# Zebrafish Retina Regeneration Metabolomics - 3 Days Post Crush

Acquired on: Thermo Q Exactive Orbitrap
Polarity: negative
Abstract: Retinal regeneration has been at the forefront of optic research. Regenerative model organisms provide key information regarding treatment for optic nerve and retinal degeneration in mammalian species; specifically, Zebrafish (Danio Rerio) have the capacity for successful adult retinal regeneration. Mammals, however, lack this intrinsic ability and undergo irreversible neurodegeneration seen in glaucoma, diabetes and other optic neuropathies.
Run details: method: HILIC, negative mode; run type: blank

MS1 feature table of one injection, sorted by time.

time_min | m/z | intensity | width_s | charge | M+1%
8.44 | 376.892 | 2.6e4 | 9 | - | -
8.46 | 160.937 | 8.0e4 | 21 | - | -
8.46 | 135.018 | 4.2e4 | 103 | - | -
8.46 | 146.035 | 4.1e4 | 217 | - | -
8.46 | 157.051 | 3.0e4 | 14 | - | -
8.49 | 132.953 | 5.5e4 | 15 | - | -
8.49 | 159.893 | 4.0e4 | 10 | - | -
8.49 | 239.836 | 2.9e4 | 21 | - | -
8.49 | 163.040 | 2.8e4 | 13 | - | -
8.49 | 158.090 | 2.7e4 | 24 | - | -
8.49 | 116.021 | 2.2e4 | 9 | - | -
8.51 | 259.023 | 8.7e4 | 39 | - | -
8.51 | 211.931 | 6.6e4 | 10 | - | -
8.56 | 239.872 | 6.6e4 | 175 | - | -
8.56 | 124.006 | 5.3e4 | 16 | - | -
8.56 | 160.943 | 3.1e4 | 70 | - | -
8.56 | 442.868 | 2.1e4 | 5 | - | -
8.58 | 121.943 | 3.1e4 | 38 | - | -
8.58 | 193.911 | 2.8e4 | 9 | - | -
8.58 | 136.891 | 2.4e4 | 7 | - | -
8.58 | 258.978 | 2.4e4 | 8 | - | -
8.58 | 234.983 | 2.3e4 | 13 | - | -
8.59 | 136.862 | 4.3e4 | 85 | - | -
8.59 | 278.001 | 3.2e4 | 6 | - | -
8.59 | 144.020 | 2.7e4 | 27 | - | -
8.59 | 197.903 | 2.6e4 | 21 | - | -
8.59 | 234.959 | 2.6e4 | 7 | - | -
8.59 | 87.719 | 2.4e4 | 7 | - | -
8.59 | 98.043 | 2.3e4 | 6 | - | -
8.61 | 99.925 | 1.3e5 | 17 | - | -
8.61 | 314.932 | 6.1e4 | 67 | - | -
8.61 | 80.916 | 3.5e4 | 40 | - | -
8.61 | 161.045 | 2.6e4 | 14 | - | -
8.61 | 134.024 | 2.3e4 | 8 | - | -
8.63 | 146.053 | 2.9e4 | 21 | - | -
8.63 | 128.004 | 2.5e4 | 14 | - | -
8.65 | 214.969 | 3.0e4 | 49 | - | -
8.65 | 190.986 | 2.6e4 | 20 | - | -
8.65 | 174.934 | 2.3e4 | 10 | - | -
8.65 | 221.082 | 2.2e4 | 9 | - | -
8.65 | 211.170 | 2.2e4 | 16 | - | -
8.65 | 139.003 | 2.1e4 | 7 | - | -
8.66 | 166.050 | 2.9e4 | 31 | - | -
8.68 | 143.034 | 2.5e4 | 6 | - | -
8.70 | 117.932 | 4.0e4 | 43 | - | -
8.70 | 208.046 | 3.5e4 | 24 | - | -
8.70 | 374.950 | 3.2e4 | 7 | - | -
8.70 | 314.983 | 3.1e4 | 17 | - | -
8.70 | 452.873 | 2.8e4 | 13 | - | -
8.70 | 272.941 | 2.8e4 | 21 | - | -
8.70 | 470.829 | 2.6e4 | 7 | - | -
8.70 | 511.934 | 2.3e4 | 15 | - | -
8.70 | 233.983 | 2.2e4 | 13 | - | -
8.72 | 135.029 | 6.2e4 | 163 | - | -
8.72 | 130.095 | 3.1e4 | 75 | - | -
8.72 | 166.993 | 2.1e4 | 8 | - | -
8.73 | 353.858 | 3.1e4 | 19 | - | -
8.73 | 416.877 | 2.5e4 | 9 | - | -
8.75 | 158.893 | 2.8e4 | 13 | - | -
8.75 | 408.871 | 2.7e4 | 10 | - | -
8.75 | 303.962 | 2.5e4 | 15 | - | -
8.75 | 179.997 | 2.4e4 | 16 | - | -
8.77 | 260.976 | 3.3e4 | 48 | - | -
8.77 | 119.932 | 2.8e4 | 15 | - | -
8.77 | 183.102 | 2.8e4 | 45 | - | -
8.77 | 168.030 | 2.3e4 | 24 | - | -
8.79 | 205.160 | 2.6e4 | 5 | - | -
8.79 | 314.849 | 1.8e4 | 5 | - | -
8.80 | 99.925 | 1.0e5 | 7 | - | -
8.80 | 208.098 | 2.8e4 | 13 | - | -
8.80 | 177.903 | 2.5e4 | 9 | - | -
8.80 | 228.064 | 2.1e4 | 13 | - | -
8.82 | 316.848 | 4.2e4 | 122 | - | -
8.82 | 315.849 | 3.7e4 | 134 | - | -
8.82 | 161.893 | 3.5e4 | 77 | - | -
8.84 | 209.004 | 2.6e4 | 12 | - | -
8.84 | 387.027 | 2.6e4 | 41 | - | -
8.84 | 216.013 | 2.5e4 | 19 | - | -
8.84 | 255.961 | 2.2e4 | 16 | - | -
8.86 | 144.074 | 2.2e4 | 17 | - | -
8.87 | 305.069 | 1.0e5 | 13 | - | -
8.87 | 162.893 | 7.0e4 | 187 | - | -
8.87 | 135.056 | 3.5e4 | 35 | - | -
8.87 | 172.961 | 2.8e4 | 9 | - | -
8.87 | 109.999 | 2.6e4 | 10 | - | -
8.87 | 128.017 | 2.5e4 | 20 | - | -
8.87 | 136.015 | 2.4e4 | 19 | - | -
8.89 | 160.937 | 7.3e4 | 70 | - | -
8.89 | 211.931 | 7.1e4 | 65 | - | -
8.89 | 160.892 | 5.1e4 | 179 | - | -
8.91 | 336.911 | 3.0e4 | 5 | - | -
8.91 | 429.931 | 2.3e4 | 5 | - | -
8.91 | 251.149 | 2.3e4 | 14 | - | -
8.91 | 410.828 | 2.3e4 | 13 | - | -
8.93 | 172.953 | 2.9e4 | 13 | - | -
8.93 | 221.182 | 2.5e4 | 38 | - | -
8.93 | 162.086 | 2.3e4 | 10 | - | -
8.93 | 205.160 | 2.1e4 | 4 | - | -
8.94 | 237.871 | 1.1e5 | 177 | - | -
8.94 | 234.872 | 1.1e5 | 183 | - | -
8.94 | 163.039 | 3.0e4 | 16 | - | -
8.94 | 494.829 | 2.4e4 | 7 | - | -
8.96 | 155.004 | 2.7e4 | 8 | - | -
8.96 | 412.897 | 2.6e4 | 14 | - | -
8.96 | 164.046 | 2.3e4 | 5 | - | -
8.96 | 208.046 | 2.2e4 | 6 | - | -
8.98 | 192.955 | 3.0e4 | 22 | - | -
8.98 | 158.035 | 2.3e4 | 12 | - | -
9.00 | 197.903 | 2.8e4 | 23 | - | -
9.00 | 232.931 | 2.1e4 | 7 | - | -
9.01 | 131.035 | 2.8e4 | 14 | - | -
9.01 | 224.023 | 2.6e4 | 14 | - | -
9.01 | 317.983 | 2.6e4 | 25 | - | -
9.01 | 321.066 | 2.5e4 | 12 | - | -
9.03 | 99.925 | 1.1e5 | 82 | - | -
9.03 | 156.894 | 4.9e4 | 197 | - | -
9.03 | 146.053 | 2.8e4 | 12 | - | -
9.03 | 116.021 | 2.7e4 | 25 | - | -
9.03 | 176.895 | 2.3e4 | 8 | - | -
9.05 | 324.084 | 4.1e4 | 146 | - | -
9.07 | 172.106 | 3.0e4 | 88 | - | -
9.07 | 125.024 | 2.9e4 | 62 | - | -
9.07 | 336.911 | 2.8e4 | 16 | - | -
9.08 | 302.052 | 4.5e4 | 89 | - | -
9.08 | 172.954 | 2.9e4 | 38 | - | -
9.08 | 452.906 | 2.8e4 | 19 | - | -
9.08 | 222.956 | 2.6e4 | 30 | - | -
9.08 | 374.950 | 2.4e4 | 6 | - | -
9.10 | 242.873 | 7.4e4 | 163 | - | -
9.10 | 342.045 | 6.0e4 | 63 | - | -
9.10 | 117.932 | 4.0e4 | 51 | - | -
9.10 | 208.046 | 2.3e4 | 4 | - | -
9.12 | 254.949 | 6.4e4 | 22 | - | -
9.14 | 240.871 | 1.7e5 | 192 | - | -
9.14 | 202.026 | 7.3e4 | 55 | - | -
9.14 | 283.029 | 5.8e4 | 45 | - | -
9.14 | 161.045 | 2.7e4 | 22 | - | -
9.15 | 147.029 | 8.6e4 | 43 | - | -
9.15 | 135.103 | 2.1e4 | 8 | - | -
9.15 | 187.134 | 2.0e4 | 8 | - | -
9.15 | 239.836 | 2.0e4 | 4 | - | -
9.17 | 320.063 | 1.5e5 | 95 | - | -
9.17 | 203.023 | 8.2e4 | 48 | - | -
9.17 | 236.992 | 4.6e4 | 24 | - | -
9.19 | 151.051 | 2.0e4 | 5 | - | -
9.21 | 120.019 | 3.8e4 | 194 | - | -
9.21 | 278.001 | 3.0e4 | 74 | - | -
9.21 | 206.942 | 2.4e4 | 22 | - | -
9.21 | 78.918 | 2.2e4 | 13 | - | -
9.22 | 104.024 | 2.3e5 | 55 | - | -
9.22 | 209.030 | 4.9e4 | 221 | - | -
9.24 | 116.930 | 1.1e5 | 8 | - | -
9.24 | 312.850 | 3.3e4 | 77 | - | -
9.24 | 208.098 | 2.0e4 | 13 | - | -
9.26 | 318.849 | 5.8e4 | 110 | - | -
9.26 | 272.941 | 3.1e4 | 130 | - | -
9.26 | 271.991 | 2.4e4 | 20 | - | -
9.26 | 348.877 | 2.3e4 | 8 | - | -
9.26 | 332.885 | 2.3e4 | 15 | - | -
9.28 | 127.996 | 2.3e4 | 24 | - | -
9.29 | 134.046 | 3.6e4 | 117 | - | -
9.29 | 121.943 | 2.6e4 | 23 | - | -
9.29 | 74.032 | 2.2e4 | 9 | - | -
9.29 | 236.066 | 2.0e4 | 14 | - | -
9.31 | 228.064 | 2.7e4 | 36 | - | -
9.31 | 375.895 | 2.3e4 | 7 | - | -
9.33 | 243.084 | 3.9e4 | 193 | - | -
9.33 | 156.912 | 2.1e4 | 12 | - | -
9.33 | 481.984 | 2.1e4 | 10 | - | -
9.33 | 122.043 | 2.1e4 | 15 | - | -
9.35 | 159.893 | 4.6e4 | 43 | - | -
9.35 | 158.090 | 2.7e4 | 67 | - | -
9.35 | 273.938 | 2.1e4 | 23 | - | -
9.35 | 74.024 | 2.0e4 | 7 | - | -
9.36 | 238.870 | 1.2e5 | 170 | - | -
9.36 | 408.871 | 2.0e4 | 5 | - | -
9.36 | 110.043 | 1.9e4 | 8 | - | -
9.38 | 274.891 | 3.3e4 | 106 | - | -
9.38 | 284.991 | 2.6e4 | 15 | - | -
9.38 | 412.897 | 2.5e4 | 13 | - | -
9.38 | 151.051 | 2.2e4 | 15 | - | -
9.38 | 92.032 | 2.1e4 | 21 | - | -
9.40 | 117.045 | 3.4e4 | 164 | - | -
9.40 | 159.067 | 2.9e4 | 124 | - | -
9.40 | 373.898 | 2.9e4 | 12 | - | -
9.40 | 109.999 | 2.8e4 | 28 | - | -
9.40 | 269.213 | 2.8e4 | 23 | - | -
9.40 | 134.024 | 2.2e4 | 19 | - | -
9.40 | 161.045 | 2.0e4 | 19 | - | -
9.41 | 168.043 | 2.1e5 | 193 | - | -
9.43 | 157.051 | 3.1e4 | 150 | - | -
9.45 | 294.180 | 3.2e4 | 34 | - | -
9.45 | 131.035 | 3.0e4 | 24 | - | -
9.45 | 154.998 | 2.9e4 | 55 | - | -
9.45 | 336.911 | 2.7e4 | 6 | - | -
9.45 | 269.249 | 2.4e4 | 40 | - | -
9.45 | 78.918 | 1.9e4 | 8 | - | -
9.45 | 108.027 | 1.9e4 | 8 | - | -
9.47 | 116.021 | 2.7e4 | 37 | - | -
9.48 | 164.046 | 2.0e4 | 15 | - | -
